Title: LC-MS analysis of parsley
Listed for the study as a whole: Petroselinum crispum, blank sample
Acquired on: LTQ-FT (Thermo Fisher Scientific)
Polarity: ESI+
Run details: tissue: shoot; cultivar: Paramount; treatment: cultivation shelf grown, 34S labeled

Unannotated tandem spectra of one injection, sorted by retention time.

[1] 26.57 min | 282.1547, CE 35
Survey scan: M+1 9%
84.977 89
102.990 17
135.984 8
150.063 4
162.125 4
163.080 4
176.827 4
200.188 5
208.113 4
211.110 4
214.167 5
235.266 5
236.139 28
246.106 8
247.252 5
254.151 6
262.748 4
264.116 97
264.915 50
266.140 100
267.173 18
273.086 4
275.751 10

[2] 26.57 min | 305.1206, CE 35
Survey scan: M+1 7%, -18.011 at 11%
143.038 100
182.030 5
185.054 16
202.944 4
258.123 12
259.037 18
287.163 14
288.181 3

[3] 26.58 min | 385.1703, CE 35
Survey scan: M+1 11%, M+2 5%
175.024 8
205.064 7
216.038 21
239.170 13
278.954 10
282.956 6
295.084 11
296.077 17
321.133 15
325.099 42
339.201 16
342.184 5
349.106 8
361.927 10
366.398 12
367.239 100
375.674 19

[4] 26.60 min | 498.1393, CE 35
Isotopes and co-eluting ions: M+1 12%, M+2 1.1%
275.968 19
335.974 29
378.143 13
438.109 100

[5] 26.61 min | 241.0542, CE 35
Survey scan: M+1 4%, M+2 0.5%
100.961 5
135.017 5
222.991 100

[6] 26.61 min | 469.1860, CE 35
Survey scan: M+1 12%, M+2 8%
229.177 6
247.007 6
259.202 4
289.206 6
307.049 40
308.951 6
328.392 6
331.208 11
349.114 30
354.988 4
367.078 17
373.293 11
380.431 7
391.214 33
409.052 100
421.138 4
451.227 51

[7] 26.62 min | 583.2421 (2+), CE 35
301.084 80
314.061 28
316.120 28
344.065 45
361.248 100
361.906 40
363.263 31
363.894 40
378.055 31
408.288 34
409.352 37
420.958 25
422.356 60
425.195 28
440.187 43
473.040 34
479.309 51
482.124 71
486.597 34
492.510 37
517.745 28
539.815 44
552.596 45
565.362 71
566.427 48
712.205 31

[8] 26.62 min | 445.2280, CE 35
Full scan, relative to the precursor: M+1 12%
169.209 4
213.071 4
283.121 100
284.077 4
311.956 17
415.711 4
427.341 6

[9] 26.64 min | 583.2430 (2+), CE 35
245.207 17
263.288 15
265.437 23
285.038 17
301.190 12
315.984 31
343.323 24
359.266 15
361.056 100
362.358 20
377.002 31
405.777 15
409.272 19
420.529 17
436.428 20
454.169 14
460.888 27
464.109 21
489.046 21
494.888 34
496.794 30
517.100 21
521.201 20
536.575 24
565.404 52
820.134 16
919.542 16
920.707 19

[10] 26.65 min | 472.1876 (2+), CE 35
271.374 10
285.165 18
310.124 13
325.077 13
339.262 13
348.960 13
357.340 11
358.440 9
359.139 11
361.127 69
362.622 10
368.303 9
371.368 12
373.480 13
374.299 24
382.828 20
388.975 12
426.348 23
454.321 100
455.206 16
549.078 16
718.316 15

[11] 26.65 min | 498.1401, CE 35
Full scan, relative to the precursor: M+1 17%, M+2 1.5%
276.016 21
335.979 31
360.110 3
378.098 15
420.058 3
438.026 100

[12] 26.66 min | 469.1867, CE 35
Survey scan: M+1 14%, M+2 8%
247.030 7
306.971 40
349.093 28
367.056 16
391.079 25
409.155 100
451.137 9

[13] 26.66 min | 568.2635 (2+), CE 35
207.366 16
326.225 13
335.776 18
358.532 23
370.833 21
383.237 21
388.427 20
399.143 12
405.693 20
407.193 16
412.405 20
418.304 19
428.043 26
435.122 14
449.256 27
455.488 23
463.109 28
470.082 20
488.879 29
508.326 15
510.382 16
524.359 54
547.130 24
549.333 16
550.071 100
558.830 54

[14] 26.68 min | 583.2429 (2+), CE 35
305.301 15
317.190 19
327.145 10
336.237 9
343.207 12
361.015 100
407.025 11
419.108 9
441.380 8
443.859 12
450.524 18
453.358 15
468.125 8
501.344 10
536.752 8
544.172 12
548.975 11
564.236 18
565.554 9
573.469 15
766.400 7
903.619 14
919.579 12
920.801 5
921.845 11

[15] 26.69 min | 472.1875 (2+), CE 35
245.957 4
331.134 12
361.077 100
454.203 4

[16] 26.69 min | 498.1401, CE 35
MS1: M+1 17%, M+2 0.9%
275.956 20
336.004 32
360.152 4
378.061 17
420.099 5
438.041 100

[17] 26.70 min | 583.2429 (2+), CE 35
304.135 5
306.180 5
348.732 5
361.128 100
390.391 9
392.280 6
407.251 15
421.949 5
430.234 7
435.871 5
471.842 89
479.162 6
484.897 15
496.255 7
497.219 5
499.581 6
504.924 8
506.445 7
523.051 10
537.070 9
538.263 6
538.983 7
545.226 5
547.483 6
565.362 33
566.216 7
756.257 7
920.646 7

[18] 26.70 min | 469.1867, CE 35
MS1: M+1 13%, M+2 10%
246.971 7
288.941 4
307.033 32
331.098 4
349.092 20
367.073 12
391.144 26
409.156 100
451.067 5

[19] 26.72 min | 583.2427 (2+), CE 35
245.064 9
268.144 5
307.286 5
343.295 9
361.240 100
373.328 13
380.255 9
407.204 15
409.116 13
421.371 12
471.967 21
481.267 8
490.423 17
502.408 9
529.612 13
537.462 17
546.909 25
565.427 77
569.623 14
919.777 20

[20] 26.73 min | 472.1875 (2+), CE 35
331.125 5
361.076 100
499.201 6

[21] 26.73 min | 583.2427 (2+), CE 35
242.318 4
281.140 5
308.470 5
309.914 9
317.128 12
361.148 100
375.298 6
391.217 3
393.309 3
409.411 6
421.373 6
424.283 4
445.962 4
450.243 8
453.905 8
455.063 6
472.030 93
483.220 5
498.063 4
499.210 8
523.173 5
537.783 5
539.480 12
565.319 20
566.428 14
610.002 7
720.251 12
920.436 3

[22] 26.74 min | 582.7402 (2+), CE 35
206.034 48
283.170 32
318.290 30
354.152 25
361.012 100
373.093 27
384.909 42
402.198 20
450.385 34
485.170 25
497.747 46
508.661 42
516.998 30
518.158 25
547.706 25
564.028 44
565.429 71

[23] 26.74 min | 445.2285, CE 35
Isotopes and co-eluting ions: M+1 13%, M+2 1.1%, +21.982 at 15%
165.025 3
283.184 100
312.296 7
425.153 3
426.986 6
428.045 4

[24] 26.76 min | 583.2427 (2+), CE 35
199.269 4
304.236 3
317.138 10
340.438 3
345.155 4
361.154 94
362.096 3
400.785 6
420.889 6
427.313 4
436.409 6
449.054 5
454.259 6
465.024 6
471.933 100
483.221 6
485.496 5
494.209 5
498.998 4
534.044 10
539.302 15
551.130 8
565.205 27
566.384 4
902.797 4
921.003 5

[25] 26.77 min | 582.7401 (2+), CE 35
180.974 30
360.188 38
361.240 53
423.549 16
424.329 21
450.524 26
461.995 16
466.861 26
482.015 25
483.408 29
513.136 16
522.997 21
547.110 48
564.860 100
571.684 30
620.447 29

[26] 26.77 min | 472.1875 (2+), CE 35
361.370 100
362.193 4
499.141 3

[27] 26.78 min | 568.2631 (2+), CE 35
259.194 39
343.345 50
344.839 32
346.287 100
358.233 50
393.364 75
397.970 39
404.119 35
406.323 50
438.309 28
439.056 53
454.734 61
481.947 83
500.528 64
501.714 68
524.379 35
532.466 57
537.458 60
542.695 79
549.293 39
550.581 81
558.869 53
737.654 35
739.000 61

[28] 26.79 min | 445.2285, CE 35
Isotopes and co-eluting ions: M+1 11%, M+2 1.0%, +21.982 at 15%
249.243 4
283.248 100
311.039 4
325.141 6
326.274 3
426.513 4

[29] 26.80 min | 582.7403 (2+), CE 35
180.916 18
314.948 25
317.107 23
360.217 16
361.165 100
401.160 31
402.489 16
431.465 29
462.383 18
471.142 40
483.172 26
509.219 25
538.315 18
544.519 29
553.307 31
564.245 24
580.967 27
582.745 14
920.763 20

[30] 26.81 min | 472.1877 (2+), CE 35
247.105 5
252.949 4
361.258 100
454.489 7
455.296 7

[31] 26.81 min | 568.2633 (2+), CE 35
244.327 10
268.840 21
283.111 30
305.334 23
328.169 23
334.221 28
345.234 23
358.293 100
388.333 23
392.036 21
451.040 21
477.315 19
524.022 25
525.219 25
538.512 58
550.528 64
551.215 33
560.213 34
605.647 60
678.458 25
684.673 21
706.059 27
786.487 96

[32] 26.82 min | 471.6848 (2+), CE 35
156.862 11
160.186 8
242.183 12
283.998 18
295.093 41
300.178 7
308.118 9
309.155 44
310.146 23
321.029 18
322.327 14
323.466 8
324.190 25
342.166 19
357.207 10
365.144 17
367.933 7
374.240 10
398.402 7
410.971 51
424.405 10
425.239 9
427.299 13
436.471 12
452.969 32
454.148 100
455.393 25
763.105 10

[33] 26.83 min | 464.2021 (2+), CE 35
242.053 12
242.990 16
275.185 13
281.270 44
330.218 14
335.435 12
340.954 10
347.805 17
349.342 21
353.075 97
361.036 13
420.101 100
433.689 23
446.235 85

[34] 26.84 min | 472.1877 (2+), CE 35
310.187 7
311.242 8
331.541 3
361.217 100
362.239 8
383.168 4
454.325 3
455.429 8
456.423 8
464.806 3
682.546 3

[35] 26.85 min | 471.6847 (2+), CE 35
200.239 15
220.319 17
251.022 13
253.298 16
270.329 9
272.320 10
277.295 60
279.945 24
295.175 75
309.269 30
310.288 34
323.760 11
351.314 17
360.257 44
365.419 19
391.775 13
397.257 20
410.947 74
427.581 71
436.365 22
449.981 13
453.194 34
454.437 100
462.999 25
601.517 18

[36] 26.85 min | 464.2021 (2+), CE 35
213.083 12
234.113 12
240.810 19
242.135 21
252.449 16
348.206 100
349.193 16
353.094 31
374.151 22
385.500 30
402.623 18
405.392 16
420.360 50
429.015 19
430.105 12
446.298 32

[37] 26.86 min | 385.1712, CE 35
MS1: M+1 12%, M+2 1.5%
213.102 26
223.027 7
272.158 15
273.808 46
288.258 7
295.899 10
303.286 9
310.288 18
316.364 9
336.858 8
339.095 11
351.908 6
355.299 10
357.319 22
367.279 100
367.882 7
376.401 9

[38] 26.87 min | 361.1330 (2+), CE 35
145.076 6
162.944 13
199.057 11
219.808 17
223.120 8
249.216 11
249.918 100
271.140 18
279.119 5
295.139 12
301.102 4
303.139 4
309.916 19
315.220 31
317.174 4
325.175 15
330.985 34
343.215 8
439.028 21
499.160 54

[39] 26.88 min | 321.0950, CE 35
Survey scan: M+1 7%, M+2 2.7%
236.103 100

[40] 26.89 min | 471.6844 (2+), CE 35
167.261 21
231.266 19
261.211 19
265.911 21
280.276 21
320.833 11
324.133 45
327.269 14
339.458 21
342.120 18
350.384 14
351.061 21
357.466 15
411.065 15
427.428 19
438.862 18
454.158 100
614.571 15
616.456 27

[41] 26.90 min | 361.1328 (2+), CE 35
162.876 3
190.987 4
198.312 5
199.070 4
249.656 100
271.087 29
279.126 6
295.082 19
301.044 3
315.229 42
317.125 7
325.073 21
330.472 15
343.082 15
344.201 3
352.089 3
439.243 5
498.592 5
499.227 14

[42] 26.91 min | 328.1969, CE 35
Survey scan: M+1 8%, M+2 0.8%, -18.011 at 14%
102.992 9
120.910 100
310.323 6

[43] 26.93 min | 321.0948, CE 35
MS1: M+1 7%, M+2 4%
236.071 100

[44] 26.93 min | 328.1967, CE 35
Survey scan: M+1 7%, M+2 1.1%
102.980 6
120.958 100
282.808 7
310.112 5

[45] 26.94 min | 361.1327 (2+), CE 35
144.891 4
162.946 11
198.507 6
199.129 11
219.485 9
222.960 15
228.180 4
249.786 100
271.072 42
279.169 12
280.140 3
295.161 25
301.150 3
307.030 5
310.012 8
315.289 31
325.102 27
330.729 25
331.378 4
343.283 16
352.105 4
439.092 14
496.467 4
498.460 6
499.259 35

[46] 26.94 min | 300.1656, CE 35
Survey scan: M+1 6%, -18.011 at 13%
102.929 4
120.971 100
138.037 8
246.120 3
286.116 3

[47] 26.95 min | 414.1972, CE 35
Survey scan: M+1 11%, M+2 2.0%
133.058 5
136.075 15
150.951 4
152.965 11
163.185 6
173.792 5
199.021 100
214.174 5
216.916 37
228.975 33
234.146 9
235.018 4
240.987 5
259.019 6
263.882 7
264.981 14
292.074 14
295.117 24
301.257 9
302.732 4
352.957 4
355.691 8
369.699 10
370.344 16
379.200 9
395.883 33
396.715 72
405.691 9

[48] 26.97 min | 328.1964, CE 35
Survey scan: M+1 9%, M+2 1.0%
103.011 9
121.002 100
282.881 8
310.252 4

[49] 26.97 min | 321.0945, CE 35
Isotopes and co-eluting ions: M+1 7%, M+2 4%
236.164 100
303.167 4

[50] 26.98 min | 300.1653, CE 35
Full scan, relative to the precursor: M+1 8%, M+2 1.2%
102.940 5
120.892 100
138.009 8
282.103 7
282.833 53
286.095 3

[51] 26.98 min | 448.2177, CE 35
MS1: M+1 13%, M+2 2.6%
166.079 100
263.156 16
